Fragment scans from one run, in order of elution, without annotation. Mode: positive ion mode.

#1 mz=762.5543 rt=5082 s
#peak_mz	rel_int
745.7074	39
744.6995	87
704.1035	22
702.6676	23
664.4604	38
663.4448	999
607.5264	88
577.6206	35
183.9867	141

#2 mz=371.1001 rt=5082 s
#peak_mz	rel_int
355.0681	49
329.0058	33
310.9958	58
285.0085	146
268.9487	92
195.0350	999
192.8963	25
159.0144	25
118.9833	24
116.9676	276
106.0859	22

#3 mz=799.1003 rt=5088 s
#peak_mz	rel_int
781.6804	789
780.7856	594
763.7229	147
756.7871	134
755.6412	295
741.8362	196
740.8097	306
739.6567	999
738.8368	196
711.6807	183
669.4597	163
657.6694	131
553.5051	164
184.0314	157

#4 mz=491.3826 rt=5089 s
#peak_mz	rel_int
474.3117	160
473.4174	999
455.2127	85
450.0435	114
447.4201	80
435.2257	118
433.3184	207
431.2618	373
417.3719	147
403.3414	128
392.3265	76
361.3068	60
329.2210	62
195.1396	61

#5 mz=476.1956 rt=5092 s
#peak_mz	rel_int
459.2241	999
458.5348	317
457.4886	97
443.1137	109
441.2969	26
431.2154	28
420.2735	99
419.4835	37
418.3335	21
416.3167	64
413.3743	20
369.1245	291
295.1002	59
221.0646	81

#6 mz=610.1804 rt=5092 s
#peak_mz	rel_int
418.9933	76
415.0345	87
400.9831	114
355.0681	999
344.9747	55
299.0604	186
285.0082	326
283.2618	111
281.0500	149
266.9975	44
239.0937	143
221.0832	291
167.0541	37
149.0441	154

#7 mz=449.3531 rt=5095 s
#peak_mz	rel_int
449.3570	999
435.1330	31
431.3102	46
399.1508	29
387.2934	32
366.8699	30
150.0269	52
149.1326	32
149.0229	70
134.9059	29
123.1161	54
109.1006	73
100.1125	36
95.0849	54

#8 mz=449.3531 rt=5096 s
#peak_mz	rel_int
433.1526	235
431.2911	745
391.3543	152
389.2663	386
309.1961	287
308.1451	219
291.0977	999
290.1176	838
289.1720	485
143.1770	208
142.0435	570
141.0080	907
99.0956	176
85.1113	256

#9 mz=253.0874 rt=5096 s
#peak_mz	rel_int
235.1663	39
217.1582	30
211.0298	238
195.0992	42
195.0348	63
179.0672	47
168.9832	999
150.9728	43
132.9623	177
126.9366	113
116.9676	67
109.1006	35
108.9261	513
100.1117	61

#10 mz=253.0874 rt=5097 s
#peak_mz	rel_int
235.1208	553
217.2150	96
210.9797	999
207.1768	72
197.1690	38
195.0612	157
193.0992	109
179.1227	44
175.1067	28
168.9343	73
165.0722	33
151.0841	34
141.0652	34
59.0799	43

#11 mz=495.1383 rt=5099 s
#peak_mz	rel_int
439.2016	309
383.1390	403
327.0768	218
259.0638	999
217.0170	43

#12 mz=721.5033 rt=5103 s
#peak_mz	rel_int
694.0378	64
614.4984	58
474.2294	56
350.8939	55
334.8428	49
331.2295	48
281.2484	56
269.9782	53
234.9979	53
185.0763	128
184.0723	999
139.9235	50
109.0642	51
100.1115	81

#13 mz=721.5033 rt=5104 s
#peak_mz	rel_int
704.7465	347
703.6294	820
702.9357	213
677.4536	194
663.4128	222
661.4850	999
647.4592	240
633.3850	133
623.6042	232
591.3901	173
535.4132	145
533.3656	203
531.4226	136
183.9797	210

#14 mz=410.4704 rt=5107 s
#peak_mz	rel_int
393.2895	638
392.2848	999
375.3333	76
374.4014	144
369.1526	89
368.3258	92
365.3529	123
352.2770	142
351.2164	136
350.2322	338
347.3431	75
311.2053	74
310.1357	87
216.9693	934

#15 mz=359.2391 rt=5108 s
#peak_mz	rel_int
342.1088	403
341.2532	999
323.1476	138
317.2087	122
314.9959	123
314.2524	186
301.1568	160
299.1085	329
285.1282	192
271.0793	201
255.1402	122
211.0097	177
137.0933	112
122.9924	182

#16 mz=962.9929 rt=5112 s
#peak_mz	rel_int
945.7996	958
944.9081	999
927.9247	625
921.1136	139
916.9072	111
904.9861	592
902.6334	130
879.7947	117
843.8014	134
832.6781	111
768.9425	149
759.2371	132
719.0614	108
702.7665	103

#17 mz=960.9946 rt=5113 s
#peak_mz	rel_int
943.8760	999
942.8159	281
925.8961	471
903.7307	69
902.9583	287
901.7380	69
900.8604	169
886.8733	80
869.1877	67
814.8756	69
766.9398	63
756.5961	84
701.1042	59
655.6219	66

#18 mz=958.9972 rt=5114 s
#peak_mz	rel_int
941.7560	591
940.9265	999
914.0294	169
900.9412	580
899.7964	205
898.9081	325
897.0430	146
884.8408	337
844.6625	217
829.5222	133
813.5743	184
743.4370	142
696.9417	202
563.4492	138

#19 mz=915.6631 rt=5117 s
#peak_mz	rel_int
898.5883	24
897.7939	131
896.8813	40
857.9529	55
857.0729	40
855.8402	98
841.7502	26
830.4408	36
469.3336	999

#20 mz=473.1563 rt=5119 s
#peak_mz	rel_int
417.2167	140
361.1578	78
341.1559	66
325.1640	52
313.1606	53
296.9395	123
267.1192	110
255.1192	81
237.0819	345
209.0774	57
195.0349	999
123.0409	56
116.9675	168
103.0750	201

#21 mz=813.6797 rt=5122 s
#peak_mz	rel_int
796.7218	72
795.5872	492
777.5833	38
756.6245	43
755.5552	97
754.6207	65
753.6965	86
736.8735	27
728.3885	50
725.8276	30
673.6049	57
628.5914	257
627.6450	42
183.9632	999

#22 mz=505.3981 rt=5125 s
#peak_mz	rel_int
496.8882	150
488.1454	235
487.3454	999
469.5312	166
463.3258	89
461.3705	99
460.4999	123
459.4743	155
449.0469	108
447.2278	331
445.2999	145
443.3029	111
421.0748	96
417.3448	144

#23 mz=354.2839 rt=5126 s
#peak_mz	rel_int
337.2090	316
336.3777	81
175.0471	671
103.0473	999

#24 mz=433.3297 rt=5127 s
#peak_mz	rel_int
433.3361	121
415.3734	263
373.3082	67
322.9259	397
320.9236	592
318.9577	64
307.2051	213
293.1935	305
289.0890	927
275.1169	999
149.0142	171
141.0555	613
127.0590	479
99.1071	166

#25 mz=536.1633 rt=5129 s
#peak_mz	rel_int
476.8687	68
415.0349	452
359.0271	149
344.9748	241
341.0164	97
326.9637	52
299.0605	999
281.0499	727
239.0937	54
223.0623	112
221.0832	113
167.0546	117
149.0442	583
100.1117	46

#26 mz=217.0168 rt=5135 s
#peak_mz	rel_int
199.0799	811
185.1636	126
183.1181	134
175.9912	557
175.0948	281
173.0841	645
161.1286	139
159.0507	145
158.0349	239
157.1163	999
155.0132	698
133.0568	150
129.0928	133
123.0607	105

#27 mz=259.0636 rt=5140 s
#peak_mz	rel_int
242.2216	716
241.1459	978
240.1433	172
231.1300	303
217.0562	999
213.1621	454
203.2004	188
200.0957	118
199.2266	480
195.1328	106
193.1439	110
175.1194	386
156.9637	398
147.1401	123

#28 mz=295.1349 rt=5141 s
#peak_mz	rel_int
277.1651	739
263.2608	59
259.1473	107
249.2004	54
239.0992	48
237.8751	78
237.0533	999
235.0687	147
209.0664	47
207.0331	486
179.0699	68
157.0800	50
149.1010	48
123.1029	72

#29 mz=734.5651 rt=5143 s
#peak_mz	rel_int
717.5956	37
716.5403	103
674.6438	33
184.7873	32
183.9560	999

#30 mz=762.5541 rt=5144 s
#peak_mz	rel_int
607.3885	37
551.3254	117
495.2639	241
439.2007	36
185.0761	44
184.0724	902
124.9993	44
100.1118	999

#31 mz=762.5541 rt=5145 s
#peak_mz	rel_int
745.6613	33
744.7332	70
743.9390	20
664.6813	23
663.5072	999
607.5110	96
577.8611	29
184.0091	164

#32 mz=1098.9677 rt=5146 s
#peak_mz	rel_int
1082.0132	132
1081.0287	999
1080.3992	177
1040.5404	59
1039.0175	128
1036.6436	42
1022.3005	66
1021.0935	43
1014.5380	48
906.3203	45
905.0004	809
904.1199	117
783.4619	44
655.4920	56

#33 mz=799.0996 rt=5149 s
#peak_mz	rel_int
781.7228	999
780.6642	629
756.6879	108
755.5963	159
741.8541	136
740.9250	355
739.6591	818
738.3999	274
725.5781	155
711.7642	306
699.7280	127
669.5492	143
525.5522	155
429.0279	132

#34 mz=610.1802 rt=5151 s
#peak_mz	rel_int
418.9934	66
415.0351	89
400.9828	108
355.0682	999
344.9746	50
299.0605	192
285.0084	300
283.2620	111
281.0499	143
266.9974	45
239.0939	155
221.0833	260
167.0545	34
149.0442	171

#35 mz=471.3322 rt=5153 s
#peak_mz	rel_int
454.3932	396
453.3624	999
411.2686	502
397.1034	411
383.1322	218
340.9735	266
339.0513	284
331.2103	360
330.1167	235
311.1689	228
281.1422	201
271.2122	447
270.2363	300
237.0605	205

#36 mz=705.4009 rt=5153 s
#peak_mz	rel_int
705.4022	162
579.3539	156
512.9077	51
469.3266	219
453.2210	87
311.1442	47
259.0639	999
211.0937	81
197.0775	59
195.0975	81
184.0725	330
181.0825	118
137.0563	58
123.0421	68

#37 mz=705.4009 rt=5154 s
#peak_mz	rel_int
688.5219	35
687.6837	156
686.8643	60
647.5398	47
646.9213	29
645.5043	121
617.3696	56
579.3611	88
575.3633	67
573.3086	31
559.4278	36
515.3054	28
469.3297	999
258.9713	540

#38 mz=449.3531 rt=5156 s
#peak_mz	rel_int
449.3566	999
431.3567	29
431.3160	35
389.2290	26
389.1919	30
361.3018	55
151.1483	35
150.0258	52
149.1342	25
149.0221	58
123.1162	69
109.1013	68
104.0165	25
97.1008	38

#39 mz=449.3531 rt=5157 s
#peak_mz	rel_int
449.3494	359
433.0966	205
431.3903	744
389.2881	366
309.1821	245
308.2433	271
291.1428	999
290.1422	896
289.0818	364
143.0862	163
142.0973	600
141.0699	727
99.0730	240
85.0633	301

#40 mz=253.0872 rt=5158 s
#peak_mz	rel_int
235.1656	40
211.0299	210
195.0994	42
195.0351	54
179.0670	39
168.9833	999
150.9730	49
132.9624	180
126.9366	127
123.0800	36
116.9677	65
109.1006	35
108.9261	550
100.1118	55

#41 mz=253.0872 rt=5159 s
#peak_mz	rel_int
236.0973	31
235.1565	540
225.1656	41
217.0966	123
211.0240	999
210.1532	36
207.1977	74
197.1326	50
195.0096	158
192.9992	135
179.1453	39
175.1044	35
168.9352	78
122.9645	41

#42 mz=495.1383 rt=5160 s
#peak_mz	rel_int
439.2015	297
383.1391	366
327.0768	206
259.0638	999
217.0164	43

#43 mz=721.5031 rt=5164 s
#peak_mz	rel_int
703.5372	57
623.5312	54
441.2522	71
424.1987	56
424.1624	59
398.2925	65
266.1284	58
255.1169	98
185.0763	140
184.0724	999
100.1119	103

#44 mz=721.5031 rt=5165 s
#peak_mz	rel_int
704.4956	136
703.4805	999
664.5929	145
663.6389	122
661.6265	432
647.7030	140
591.4506	169
589.4888	151
578.6456	143
533.5045	161
517.2242	181
485.0671	164
469.4164	145
184.0233	110

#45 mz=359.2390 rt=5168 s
#peak_mz	rel_int
342.2490	376
341.2333	999
323.2106	137
317.0167	205
314.2316	152
301.1656	155
299.2114	301
296.2078	82
285.1713	146
271.1142	202
255.2696	88
211.1275	130
197.1218	117
136.9594	78

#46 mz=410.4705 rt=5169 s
#peak_mz	rel_int
393.2653	560
392.3020	928
375.3300	88
374.2283	130
369.1971	153
368.3069	97
365.2862	115
352.1848	138
351.3171	115
350.3350	278
336.3145	75
323.2829	121
311.2176	92
216.9758	999

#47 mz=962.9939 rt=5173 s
#peak_mz	rel_int
945.9115	999
944.8829	552
927.7981	271
926.9762	191
905.8420	89
904.9445	695
903.7789	81
902.9458	356
833.6108	110
832.8411	130
831.4819	160
817.3000	114
793.4092	86
769.0491	94

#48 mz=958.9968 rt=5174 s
#peak_mz	rel_int
941.9283	716
940.9430	999
913.2192	234
900.8373	946
899.8123	225
898.8099	472
884.7646	172
856.5504	154
812.7386	163
797.7493	145
755.5780	145
754.6412	192
717.5941	152
600.4548	147

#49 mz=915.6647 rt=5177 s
#peak_mz	rel_int
898.7427	34
897.8053	76
896.8477	36
857.1371	37
855.6075	64
853.9050	24
727.6573	23
469.3401	999

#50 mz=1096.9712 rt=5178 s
#peak_mz	rel_int
1080.7618	57
1079.9176	76
1078.9683	999
1062.1190	66
1053.3047	78
1040.3828	76
1038.8569	48
1037.3240	88
1023.1761	77
967.0331	56
952.8516	58
934.7703	74
902.9353	963
892.7814	52

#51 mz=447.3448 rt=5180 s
#peak_mz	rel_int
431.2078	48
307.1692	304
289.0999	999
287.3195	23
148.9901	54
141.0867	611
99.1014	124
85.0786	156

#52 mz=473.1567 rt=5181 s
#peak_mz	rel_int
417.2169	145
361.1538	72
325.1577	42
296.9418	107
267.1196	108
255.1183	71
237.0820	354
209.0782	51
195.0986	40
195.0350	999
193.0826	50
123.0408	75
116.9677	165
103.0751	134

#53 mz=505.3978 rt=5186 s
#peak_mz	rel_int
505.3947	575
496.8947	105
488.2315	255
487.3796	999
469.4226	152
461.3606	81
459.9010	82
447.1715	332
445.3541	437
417.2984	88
411.4394	78
391.3404	118
359.3314	83
311.2375	86

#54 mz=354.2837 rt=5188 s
#peak_mz	rel_int
337.2550	319
336.4123	60
175.0439	722
103.0471	999

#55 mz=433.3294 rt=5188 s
#peak_mz	rel_int
320.9171	21
238.9994	34
210.9493	175
208.9521	139
149.0227	347
98.9839	999

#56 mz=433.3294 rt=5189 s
#peak_mz	rel_int
415.2974	212
322.9125	417
320.8923	698
318.8633	100
307.1427	241
293.1214	312
289.0581	894
275.0759	999
210.9416	104
148.9489	179
141.0262	635
127.0055	559
99.0648	142
85.0764	305

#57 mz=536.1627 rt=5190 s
#peak_mz	rel_int
476.8687	78
417.8547	49
415.0347	437
359.0269	173
344.9748	244
341.0162	89
299.0605	999
281.0499	710
239.0941	50
223.0625	93
221.0831	106
167.0547	130
149.0442	507
100.1118	50

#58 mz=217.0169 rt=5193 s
#peak_mz	rel_int
200.0505	302
199.0756	996
189.0630	184
175.9019	717
174.9409	185
172.9544	785
161.1624	185
159.0551	122
157.9460	285
157.0170	999
155.9954	94
155.0796	504
129.9245	79
111.1212	81

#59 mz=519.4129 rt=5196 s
#peak_mz	rel_int
503.2014	86
502.4293	118
501.4505	999
483.4051	122
461.2795	219
459.4139	340
445.2739	166
431.4371	116
419.3882	80
387.2705	79
371.2451	77
327.2070	103
313.2543	92
255.1425	123

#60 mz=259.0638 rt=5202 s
#peak_mz	rel_int
243.2731	89
242.1372	167
241.1265	906
218.0204	125
217.0132	999
214.2216	83
213.2232	185
203.2485	82
199.1677	280
189.1987	112
186.8550	99
185.1413	92
156.9637	423
147.1295	75

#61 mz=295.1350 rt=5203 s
#peak_mz	rel_int
278.1562	89
277.1920	858
267.2528	48
259.2511	62
253.1829	59
249.2523	71
237.1282	999
235.1337	130
225.1041	48
221.1737	63
207.0437	374
149.1253	65
137.1390	54
123.0835	78

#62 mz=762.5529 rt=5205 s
#peak_mz	rel_int
607.3879	25
551.3265	136
495.2636	244
439.2018	43
185.0762	51
184.0724	897
124.9992	46
100.1118	999

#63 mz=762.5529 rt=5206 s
#peak_mz	rel_int
745.6473	37
744.6470	70
743.6914	23
704.1415	23
702.8713	32
688.5806	21
664.4211	41
663.5067	999
607.4443	106
577.6802	47
183.9795	193

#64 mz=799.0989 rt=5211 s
#peak_mz	rel_int
782.7350	138
781.7338	999
780.8722	779
763.6331	181
755.1826	182
753.8402	161
741.6694	197
740.6624	355
739.6577	936
738.6624	314
725.6102	168
605.1776	157
429.0954	136
184.0380	147

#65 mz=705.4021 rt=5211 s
#peak_mz	rel_int
579.3591	130
469.3261	205
453.2193	72
259.0637	999
255.1202	54
239.1234	41
232.9855	40
207.0757	40
197.1146	50
195.0988	53
184.0723	300
181.0830	73
123.0410	64
95.0842	47

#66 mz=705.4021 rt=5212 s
#peak_mz	rel_int
687.7751	118
687.0665	65
647.5526	35
645.5602	103
631.5562	22
617.5977	28
579.4445	99
575.3146	39
573.3981	30
559.6265	24
517.5154	35
469.3699	999
461.3967	22
259.0199	537

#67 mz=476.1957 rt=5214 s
#peak_mz	rel_int
459.0268	999
457.4289	53
443.2120	57
420.3123	63
418.3643	20
416.3069	32
369.2086	215
295.1408	46
221.0609	58

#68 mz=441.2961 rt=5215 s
#peak_mz	rel_int
424.4083	369
423.3520	999
383.2346	289
381.2065	629
367.1259	263
353.1336	175
315.1624	380
311.1865	396
309.2554	258
283.2163	383
269.2369	335
253.1761	180
221.1083	161
123.0350	153

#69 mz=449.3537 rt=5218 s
#peak_mz	rel_int
449.3568	999
431.3149	62
361.3023	39
343.0031	29
161.1304	30
150.0252	61
149.0225	73
137.1310	33
123.1161	49
123.0805	42
111.1164	34
109.1007	74
100.1120	46
95.0855	59

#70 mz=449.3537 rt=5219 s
#peak_mz	rel_int
433.2021	173
432.4576	155
431.3776	919
389.3432	246
309.1440	269
308.1321	242
291.1560	999
290.1154	874
289.2160	404
143.0829	198
142.0806	599
141.0714	738
99.0999	142
85.1004	231

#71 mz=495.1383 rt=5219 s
#peak_mz	rel_int
439.2016	227
383.1392	134
327.0769	31
259.0638	999
217.0170	23

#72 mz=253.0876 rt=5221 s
#peak_mz	rel_int
211.0299	199
195.0994	41
195.0350	61
179.0674	53
168.9833	999
150.9729	60
149.1319	34
132.9625	208
126.9367	134
116.9677	79
109.1009	41
108.9262	648
100.1118	64
95.0853	37

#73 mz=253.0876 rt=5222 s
#peak_mz	rel_int
235.9188	40
235.1591	657
225.2301	37
217.1783	117
210.9810	999
210.1964	24
197.1473	45
195.9850	30
195.0069	194
193.1198	150
179.1227	46
168.9845	76
151.1572	25
137.1194	26

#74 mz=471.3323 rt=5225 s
#peak_mz	rel_int
471.3257	999
454.2937	42
453.3927	175
426.3389	28
413.1034	60
411.2386	75
397.1495	37
383.2160	53
339.1962	30
331.1881	72
330.2138	42
281.0839	30
271.2668	96
270.2963	39

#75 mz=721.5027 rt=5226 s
#peak_mz	rel_int
662.8807	61
577.3632	89
505.7849	61
469.3219	100
428.4335	68
253.1398	103
242.2985	59
219.9811	64
208.8830	76
185.0748	85
184.0724	999
124.8641	59
120.9454	62
100.1118	98

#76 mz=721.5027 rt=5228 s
#peak_mz	rel_int
704.4025	195
703.5074	846
663.4730	327
661.5817	999
647.4557	169
633.3257	208
623.6238	166
591.4879	184
589.5148	212
575.4722	165
533.4383	182
531.5600	139
517.4335	148
184.0347	237

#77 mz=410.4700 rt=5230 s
#peak_mz	rel_int
393.1983	518
392.2707	843
375.2678	79
374.3255	195
369.1728	90
365.3930	136
353.1879	84
352.1790	104
351.0956	168
350.1813	324
323.1909	72
279.1745	68
216.9316	999
123.0510	72

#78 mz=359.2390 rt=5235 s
#peak_mz	rel_int
342.1754	474
341.1942	999
323.1747	121
317.2209	272
314.1555	204
313.3300	192
301.2615	232
299.1946	208
285.3093	193
271.1513	351
211.1016	247
197.1571	131
137.0505	123
122.9574	222

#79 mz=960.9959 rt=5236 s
#peak_mz	rel_int
943.9403	999
942.9550	452
925.8164	113
916.8508	86
915.9352	78
902.9768	461
900.7452	219
897.7200	82
767.3116	121
766.5475	78
760.6976	77
756.6783	70
661.5514	187
656.0162	86

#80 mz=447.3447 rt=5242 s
#peak_mz	rel_int
430.9971	48
307.1560	353
289.0957	999
287.6912	23
148.9513	53
141.0599	729
99.0902	172
85.1019	147

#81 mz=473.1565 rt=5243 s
#peak_mz	rel_int
417.2166	133
361.1570	90
341.1562	64
296.9407	133
281.1324	51
267.1194	112
255.1175	84
237.0819	325
209.0773	48
195.0349	999
181.0833	78
123.0411	89
116.9676	176
103.0749	160

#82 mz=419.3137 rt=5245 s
#peak_mz	rel_int
402.2539	44
401.3256	189
363.1604	60
345.1836	54
331.2652	42
293.1336	258
289.2151	67
275.1024	999
261.1438	60
149.0014	116
141.1059	43
127.0336	583
85.1086	165
71.1028	78

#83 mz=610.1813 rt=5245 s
#peak_mz	rel_int
418.9941	55
415.0349	86
400.9830	105
355.0682	999
344.9743	56
299.0604	218
285.0083	296
283.2620	112
281.0498	149
266.9980	37
239.0939	130
221.0833	275
167.0545	35
149.0442	159

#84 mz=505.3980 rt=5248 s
#peak_mz	rel_int
496.7285	165
489.2109	67
488.4264	182
487.4558	999
469.4400	98
447.2242	109
446.3988	84
445.2262	243
443.3908	62
423.0734	81
417.4418	86
405.4402	79
365.4360	70
283.1313	67

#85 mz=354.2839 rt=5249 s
#peak_mz	rel_int
337.2564	298
175.1010	699
103.0611	999

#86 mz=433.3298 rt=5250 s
#peak_mz	rel_int
238.9990	36
210.9491	155
208.9518	109
149.0226	332
98.9838	999

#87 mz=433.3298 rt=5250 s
#peak_mz	rel_int
416.2130	73
415.3635	217
322.9214	506
320.9459	688
307.1924	264
293.1747	294
289.0594	884
275.0874	999
210.9402	79
148.9453	177
141.0580	656
127.0691	611
99.0813	132
85.0959	345

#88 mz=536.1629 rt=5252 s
#peak_mz	rel_int
476.8686	74
415.0348	430
359.0268	151
344.9748	257
341.0165	103
326.9644	53
299.0605	999
281.0499	747
239.0939	55
225.0419	47
223.0626	104
221.0832	120
167.0546	140
149.0442	579

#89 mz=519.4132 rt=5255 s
#peak_mz	rel_int
503.1471	102
502.3421	236
501.4391	999
474.5241	125
461.1488	423
459.2820	335
445.3293	161
431.3782	133
387.1860	92
371.1139	89
313.1685	106
255.1484	115
253.1604	107
195.0464	91

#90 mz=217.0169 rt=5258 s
#peak_mz	rel_int
199.1567	999
189.2171	129
185.2072	107
176.0718	579
175.1358	291
173.0446	895
159.1274	128
157.9607	480
157.0437	977
155.1187	399
147.0698	90
143.0542	144
129.0622	74
117.1358	82

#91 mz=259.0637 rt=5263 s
#peak_mz	rel_int
242.9964	87
242.2024	372
241.1982	999
231.2077	131
217.0558	386
213.1849	69
201.0327	169
200.1974	78
199.1716	265
183.2190	190
175.1973	181
161.1621	152
156.9577	392
151.1610	69

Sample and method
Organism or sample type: Mus musculus
Instrument: LTQ Orbitrap Velos Pro
Material: lung
Method: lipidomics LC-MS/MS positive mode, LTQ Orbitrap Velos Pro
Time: 2 days
Study: Mouse lung lipidomics response to a wild type infectious clone of H7N9 Influenza virus and mutants
